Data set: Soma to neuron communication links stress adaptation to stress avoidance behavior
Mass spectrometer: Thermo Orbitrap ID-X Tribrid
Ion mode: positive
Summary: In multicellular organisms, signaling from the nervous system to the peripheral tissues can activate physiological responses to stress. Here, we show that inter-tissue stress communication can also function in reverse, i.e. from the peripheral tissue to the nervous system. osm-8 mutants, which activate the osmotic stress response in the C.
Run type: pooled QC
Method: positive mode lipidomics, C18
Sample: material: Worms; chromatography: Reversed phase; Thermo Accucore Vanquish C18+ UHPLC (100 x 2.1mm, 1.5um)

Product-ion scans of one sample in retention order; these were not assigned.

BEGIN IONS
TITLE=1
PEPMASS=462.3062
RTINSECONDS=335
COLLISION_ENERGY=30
88.1122 100
102.1273 50
59.0604 41
459.4687 32
94.0794 31
55.9192 30
230.1682 29
END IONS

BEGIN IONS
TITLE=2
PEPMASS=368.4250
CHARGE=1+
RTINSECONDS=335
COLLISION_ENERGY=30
368.4245 100
122.6877 7
93.7574 7
69.6570 7
186.8595 7
51.1802 6
94.9280 6
END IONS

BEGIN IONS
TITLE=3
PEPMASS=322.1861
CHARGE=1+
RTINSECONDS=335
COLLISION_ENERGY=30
271.9500 100
54.0896 100
162.1378 96
70.1970 94
75.0868 90
69.7730 88
END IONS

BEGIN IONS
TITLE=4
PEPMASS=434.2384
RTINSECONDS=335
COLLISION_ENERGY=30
88.1119 100
97.7451 40
113.0599 40
87.2776 32
88.1749 31
55.6612 28
59.7836 27
END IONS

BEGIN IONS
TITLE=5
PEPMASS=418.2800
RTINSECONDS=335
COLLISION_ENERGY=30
88.1121 100
195.6154 39
211.1733 33
125.7330 33
156.1456 30
END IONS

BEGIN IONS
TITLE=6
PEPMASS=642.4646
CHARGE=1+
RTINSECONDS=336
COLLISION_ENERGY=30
642.4642 100
542.3751 51
502.3439 25
446.2807 8
543.3798 4
503.3497 3
184.0734 2
123.1168 2
170.1524 2
390.2214 2
240.1147 2
435.7210 2
128.1173 2
END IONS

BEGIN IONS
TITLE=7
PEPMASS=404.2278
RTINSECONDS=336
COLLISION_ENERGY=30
88.1119 100
338.3098 30
373.4414 25
END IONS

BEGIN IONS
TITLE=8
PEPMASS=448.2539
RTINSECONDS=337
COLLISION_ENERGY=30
88.1116 100
99.0438 29
106.6551 18
55.6926 18
112.4484 17
144.9616 17
72.3897 17
61.5770 16
76.1741 16
END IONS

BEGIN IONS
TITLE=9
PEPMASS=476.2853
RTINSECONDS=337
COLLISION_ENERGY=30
88.1121 100
59.0605 71
448.9094 50
159.1948 44
318.1712 43
110.8456 43
END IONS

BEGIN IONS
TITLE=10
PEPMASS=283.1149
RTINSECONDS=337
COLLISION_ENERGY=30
78.9686 100
56.9837 83
67.0592 83
215.2408 75
241.9529 73
206.1258 69
END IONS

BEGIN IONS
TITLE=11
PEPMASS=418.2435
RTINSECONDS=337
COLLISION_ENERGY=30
88.1120 100
97.0651 63
79.9155 35
256.9274 33
255.7832 33
73.9257 33
73.0928 32
END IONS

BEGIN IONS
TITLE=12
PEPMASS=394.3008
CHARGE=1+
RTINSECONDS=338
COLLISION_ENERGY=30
394.3022 100
97.8681 12
203.9500 11
202.1013 11
339.3213 10
88.1124 10
END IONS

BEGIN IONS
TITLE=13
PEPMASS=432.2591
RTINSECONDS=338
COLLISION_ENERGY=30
88.1120 100
159.0654 99
355.2855 36
382.7236 30
268.1643 28
END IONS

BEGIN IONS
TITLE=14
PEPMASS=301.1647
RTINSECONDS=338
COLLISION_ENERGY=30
101.0591 100
58.9985 91
56.9069 86
93.8806 85
END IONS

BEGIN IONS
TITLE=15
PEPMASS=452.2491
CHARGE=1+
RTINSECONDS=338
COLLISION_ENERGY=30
89.0594 100
100.1815 88
130.6237 82
70.9337 76
95.3654 75
124.5592 75
335.7637 73
135.4568 70
60.7843 67
END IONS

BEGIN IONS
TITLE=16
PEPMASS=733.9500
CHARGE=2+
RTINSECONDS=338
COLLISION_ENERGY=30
715.9615 100
716.4627 63
216.1230 43
166.1588 33
1265.7455 27
184.0736 21
716.9650 17
467.3132 15
608.9048 14
202.1079 13
432.7817 10
485.2863 10
609.4009 8
298.1994 8
325.7233 8
1133.7129 7
567.3603 7
850.5450 7
END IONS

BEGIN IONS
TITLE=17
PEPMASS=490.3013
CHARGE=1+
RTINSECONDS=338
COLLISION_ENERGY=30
88.1119 100
120.0575 72
59.0603 66
123.1169 55
216.1215 45
59.9231 32
END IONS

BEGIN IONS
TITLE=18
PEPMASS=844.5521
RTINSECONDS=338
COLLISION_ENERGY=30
184.0732 100
661.4777 10
844.5486 3
124.9997 3
185.0762 2
END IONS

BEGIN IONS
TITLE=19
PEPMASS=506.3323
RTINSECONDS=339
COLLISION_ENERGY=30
88.1121 100
113.0594 37
99.0439 37
213.8949 35
223.2474 31
435.0232 30
285.0109 30
END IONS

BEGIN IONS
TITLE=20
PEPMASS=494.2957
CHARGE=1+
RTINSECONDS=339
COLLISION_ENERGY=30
322.3477 100
291.0082 59
219.8544 58
123.0800 52
191.1766 49
366.8866 49
197.8805 48
END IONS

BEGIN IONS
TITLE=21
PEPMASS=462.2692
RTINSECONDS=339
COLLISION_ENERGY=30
88.1122 100
99.0445 68
113.0597 59
59.0603 57
82.0096 49
END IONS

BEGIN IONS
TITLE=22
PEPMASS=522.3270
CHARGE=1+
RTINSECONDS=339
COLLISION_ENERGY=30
88.1120 100
422.5132 68
108.6712 57
330.2002 50
439.6329 50
END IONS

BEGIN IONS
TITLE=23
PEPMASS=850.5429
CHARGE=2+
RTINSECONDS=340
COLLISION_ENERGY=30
184.0732 100
850.5438 79
810.0035 38
809.4993 34
202.1070 29
810.5078 19
285.1826 16
708.9526 12
284.1845 11
667.4904 11
266.2471 10
768.4674 10
852.0540 9
367.2609 9
567.3623 8
485.2837 7
709.4557 7
185.0776 6
END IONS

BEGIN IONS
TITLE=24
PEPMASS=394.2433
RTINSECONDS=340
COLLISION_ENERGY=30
88.1122 100
375.3638 88
201.1216 80
181.1754 75
175.9401 69
END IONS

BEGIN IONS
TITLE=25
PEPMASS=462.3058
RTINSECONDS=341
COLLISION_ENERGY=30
88.1119 100
59.0604 64
164.9970 51
99.0446 50
123.0798 43
329.7237 40
END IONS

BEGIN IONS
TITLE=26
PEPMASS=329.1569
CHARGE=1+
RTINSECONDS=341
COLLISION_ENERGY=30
329.1572 100
59.0604 93
78.1097 85
217.9268 75
END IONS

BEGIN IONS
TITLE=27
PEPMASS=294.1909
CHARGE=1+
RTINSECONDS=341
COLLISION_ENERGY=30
86.4501 100
178.5764 95
55.5809 90
105.7363 88
115.2214 87
221.1179 83
75.6067 82
192.7022 80
249.6315 79
142.4474 78
233.9920 77
211.1429 75
50.1542 71
END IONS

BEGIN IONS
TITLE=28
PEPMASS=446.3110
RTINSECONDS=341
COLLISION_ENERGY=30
88.1119 100
102.1277 49
66.0447 36
123.0811 35
97.0637 33
262.7991 29
176.9871 27
202.7854 27
END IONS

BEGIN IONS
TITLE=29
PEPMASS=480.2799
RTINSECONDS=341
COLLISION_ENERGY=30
88.1121 100
59.0604 59
99.0446 48
116.0592 47
100.1354 40
404.0630 39
149.9167 36
END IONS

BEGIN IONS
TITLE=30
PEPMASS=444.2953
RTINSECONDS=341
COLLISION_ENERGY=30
88.1120 100
163.9093 28
51.0100 26
95.0121 25
439.9120 25
END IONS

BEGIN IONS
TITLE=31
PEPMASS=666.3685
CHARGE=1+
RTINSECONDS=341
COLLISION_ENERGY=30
621.3100 100
354.8149 54
395.1353 50
96.9249 47
315.2076 43
END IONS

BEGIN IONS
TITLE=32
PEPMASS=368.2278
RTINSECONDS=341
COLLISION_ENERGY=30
105.1231 100
149.9149 96
135.0784 89
END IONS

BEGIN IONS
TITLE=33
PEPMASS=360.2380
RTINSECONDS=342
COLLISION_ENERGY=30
360.2341 100
88.1120 81
106.9489 35
320.0102 33
75.0633 32
328.2764 32
150.1620 32
END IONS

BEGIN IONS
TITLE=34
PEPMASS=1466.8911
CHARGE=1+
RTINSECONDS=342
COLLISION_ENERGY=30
1430.9172 100
166.1589 42
1431.9186 16
216.1235 16
367.2587 12
202.1082 8
581.3814 7
158.9935 5
279.0879 4
403.2375 4
1031.9358 4
285.1790 4
378.8998 4
184.0724 3
END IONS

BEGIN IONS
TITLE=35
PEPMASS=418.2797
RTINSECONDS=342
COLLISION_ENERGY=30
88.1120 100
74.0960 39
133.8755 35
379.3706 35
128.8627 35
55.9367 34
92.1077 33
END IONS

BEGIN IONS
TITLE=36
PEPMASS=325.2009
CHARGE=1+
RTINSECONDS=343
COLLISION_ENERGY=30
234.5450 100
50.8887 93
56.5585 91
111.3784 86
50.2451 81
END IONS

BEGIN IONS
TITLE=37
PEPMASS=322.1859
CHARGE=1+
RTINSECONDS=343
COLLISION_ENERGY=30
200.1738 100
109.9175 98
84.9756 96
104.0913 95
316.6584 91
97.0647 88
95.0002 88
209.1014 87
211.8721 86
164.0108 86
64.0293 86
126.9335 85
118.8376 85
52.9613 85
135.1806 84
135.1142 84
54.0165 84
86.9064 84
END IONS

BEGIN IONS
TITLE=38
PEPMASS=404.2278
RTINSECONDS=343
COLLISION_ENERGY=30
88.1122 100
158.1960 38
104.9640 38
52.9038 37
END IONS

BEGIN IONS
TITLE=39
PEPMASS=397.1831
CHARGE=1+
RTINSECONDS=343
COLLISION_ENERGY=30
87.3648 100
289.3421 94
186.5213 90
233.0957 85
61.2154 83
END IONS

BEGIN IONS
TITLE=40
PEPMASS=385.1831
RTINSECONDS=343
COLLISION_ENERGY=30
97.0647 100
59.0604 90
88.1117 89
73.8832 58
END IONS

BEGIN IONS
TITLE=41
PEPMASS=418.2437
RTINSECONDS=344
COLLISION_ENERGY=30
88.1121 100
97.0650 72
101.0595 44
310.2664 36
131.1528 36
75.9090 30
END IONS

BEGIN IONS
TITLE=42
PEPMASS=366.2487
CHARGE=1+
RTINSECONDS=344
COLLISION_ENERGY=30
120.9601 100
342.2053 93
88.1123 90
96.0919 85
END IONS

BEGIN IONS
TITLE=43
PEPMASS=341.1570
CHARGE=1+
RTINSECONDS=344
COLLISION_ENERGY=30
341.1544 100
137.3488 77
251.8285 62
59.7868 60
82.7825 58
END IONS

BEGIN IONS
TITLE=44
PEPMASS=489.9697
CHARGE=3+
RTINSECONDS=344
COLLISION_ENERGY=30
698.5305 100
623.8522 96
567.3616 89
190.1674 83
634.3868 80
END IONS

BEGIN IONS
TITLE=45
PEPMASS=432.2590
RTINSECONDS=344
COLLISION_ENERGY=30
88.1121 100
102.1276 29
159.0657 28
97.0649 25
END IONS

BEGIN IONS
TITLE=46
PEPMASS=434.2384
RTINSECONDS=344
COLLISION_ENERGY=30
88.1120 100
309.2867 60
97.0649 54
311.2908 46
178.0142 35
END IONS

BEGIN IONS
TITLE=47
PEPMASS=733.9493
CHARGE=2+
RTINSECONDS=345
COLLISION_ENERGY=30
715.9614 100
716.4623 75
1265.7700 30
166.1593 27
608.9044 25
1266.7858 24
216.1234 21
533.3356 18
609.4025 17
716.9650 14
298.2026 14
202.1077 13
367.2617 13
284.6853 13
426.2750 12
508.8602 12
184.0743 12
284.1880 10
END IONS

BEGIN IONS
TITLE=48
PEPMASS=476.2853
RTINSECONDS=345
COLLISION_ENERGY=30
59.0603 100
88.1120 98
169.8555 51
169.0862 51
106.0684 50
188.0627 47
127.0396 46
79.8886 45
END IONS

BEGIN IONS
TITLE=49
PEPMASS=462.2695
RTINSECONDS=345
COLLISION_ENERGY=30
88.1118 100
102.1273 78
51.1730 49
105.9566 49
115.2574 48
55.6332 45
149.6197 44
END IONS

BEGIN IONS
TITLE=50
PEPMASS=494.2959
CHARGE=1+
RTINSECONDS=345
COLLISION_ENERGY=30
59.0604 100
222.9532 92
349.0135 90
99.0447 82
END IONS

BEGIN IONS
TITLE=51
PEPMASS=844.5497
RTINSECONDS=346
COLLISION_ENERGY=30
184.0732 100
661.4771 16
785.4745 4
185.0767 3
END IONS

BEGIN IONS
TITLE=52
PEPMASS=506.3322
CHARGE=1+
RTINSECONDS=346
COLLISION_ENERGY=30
88.1120 100
123.0797 39
102.2940 35
213.4599 34
92.4739 32
END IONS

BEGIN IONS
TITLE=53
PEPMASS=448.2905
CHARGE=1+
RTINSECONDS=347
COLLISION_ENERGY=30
88.1119 100
59.0604 29
63.0860 19
167.0033 18
END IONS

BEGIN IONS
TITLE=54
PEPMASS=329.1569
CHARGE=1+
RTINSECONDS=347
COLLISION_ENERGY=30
123.0816 100
54.5970 98
50.1040 89
END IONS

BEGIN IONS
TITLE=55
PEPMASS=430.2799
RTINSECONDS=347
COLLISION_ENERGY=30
88.1119 100
146.0796 36
102.1279 32
342.2670 30
158.1613 25
END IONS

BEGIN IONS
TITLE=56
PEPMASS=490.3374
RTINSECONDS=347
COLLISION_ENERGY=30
88.1121 100
59.0604 68
361.1925 62
417.2588 38
297.9421 35
290.0218 33
445.7372 30
END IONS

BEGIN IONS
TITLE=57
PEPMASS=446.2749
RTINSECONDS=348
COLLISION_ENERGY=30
88.1116 100
102.1280 27
368.7397 19
77.2082 19
84.6657 16
END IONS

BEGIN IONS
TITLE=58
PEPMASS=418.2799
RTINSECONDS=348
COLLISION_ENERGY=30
59.0603 100
88.1120 96
123.0799 37
134.8804 35
149.8972 35
359.3046 32
END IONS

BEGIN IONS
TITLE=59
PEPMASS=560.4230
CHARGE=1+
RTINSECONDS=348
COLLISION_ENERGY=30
88.1119 100
239.9939 4
304.8181 4
294.4051 3
71.4816 3
78.3496 3
80.2163 3
END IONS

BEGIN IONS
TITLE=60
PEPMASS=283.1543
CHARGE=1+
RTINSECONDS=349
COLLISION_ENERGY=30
123.0813 100
51.5760 84
97.3276 79
133.4209 74
72.2489 73
216.1917 71
50.4927 69
END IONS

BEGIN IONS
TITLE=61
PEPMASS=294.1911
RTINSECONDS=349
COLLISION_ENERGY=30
68.1132 100
91.0807 91
274.1613 88
END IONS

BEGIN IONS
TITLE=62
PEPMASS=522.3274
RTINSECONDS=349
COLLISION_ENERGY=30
88.1121 100
135.3038 76
518.1179 71
63.3898 70
96.2107 70
END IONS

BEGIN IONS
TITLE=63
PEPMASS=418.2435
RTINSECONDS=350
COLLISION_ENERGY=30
88.1117 100
362.1962 81
59.0602 70
290.0746 43
END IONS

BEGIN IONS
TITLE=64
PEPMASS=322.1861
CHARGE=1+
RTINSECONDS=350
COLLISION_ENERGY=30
57.0333 100
138.2831 95
139.4250 81
END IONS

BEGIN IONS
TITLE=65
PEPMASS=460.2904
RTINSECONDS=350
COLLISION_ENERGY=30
88.1118 100
119.0852 43
142.6811 31
89.2311 25
END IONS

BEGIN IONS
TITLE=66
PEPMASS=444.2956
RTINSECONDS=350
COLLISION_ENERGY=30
88.1121 100
118.1536 45
54.0540 41
98.8652 38
53.9228 38
END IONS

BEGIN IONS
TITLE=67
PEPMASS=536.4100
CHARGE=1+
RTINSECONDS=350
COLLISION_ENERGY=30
536.4108 100
436.3195 36
396.2908 13
74.1209 4
69.4725 4
81.6930 4
65.6156 4
END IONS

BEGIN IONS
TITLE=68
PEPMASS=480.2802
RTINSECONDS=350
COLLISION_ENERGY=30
88.1121 100
59.0603 77
252.0255 43
98.0698 40
171.9852 39
88.9858 38
97.0649 37
216.9271 36
END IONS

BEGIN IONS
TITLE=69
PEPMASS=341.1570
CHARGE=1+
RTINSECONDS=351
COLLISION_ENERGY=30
209.0790 100
97.0645 60
164.8310 48
112.1360 48
END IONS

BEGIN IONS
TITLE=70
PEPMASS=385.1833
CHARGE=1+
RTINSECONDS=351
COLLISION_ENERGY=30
109.0649 100
123.0412 83
97.0646 77
59.0605 56
102.1291 55
END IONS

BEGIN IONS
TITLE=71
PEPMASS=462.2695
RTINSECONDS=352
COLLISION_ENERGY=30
88.1122 100
102.1275 41
169.0858 36
97.0644 28
END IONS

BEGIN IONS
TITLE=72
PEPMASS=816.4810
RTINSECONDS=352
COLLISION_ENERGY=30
184.0732 100
643.4736 3
86.0964 3
131.0857 3
359.2590 3
91.0539 2
201.1632 2
END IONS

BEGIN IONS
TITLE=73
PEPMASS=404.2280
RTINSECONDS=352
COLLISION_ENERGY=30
88.1120 100
123.0802 34
112.7209 32
57.5683 32
96.4478 31
83.3477 31
62.9127 30
121.7147 30
END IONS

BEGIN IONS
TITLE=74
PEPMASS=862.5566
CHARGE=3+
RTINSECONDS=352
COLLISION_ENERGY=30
184.0732 100
862.5535 23
216.1236 18
679.4907 12
202.1080 11
769.4756 7
527.3221 7
284.1844 6
635.0883 6
185.0782 6
502.5215 5
266.0147 5
605.5975 5
END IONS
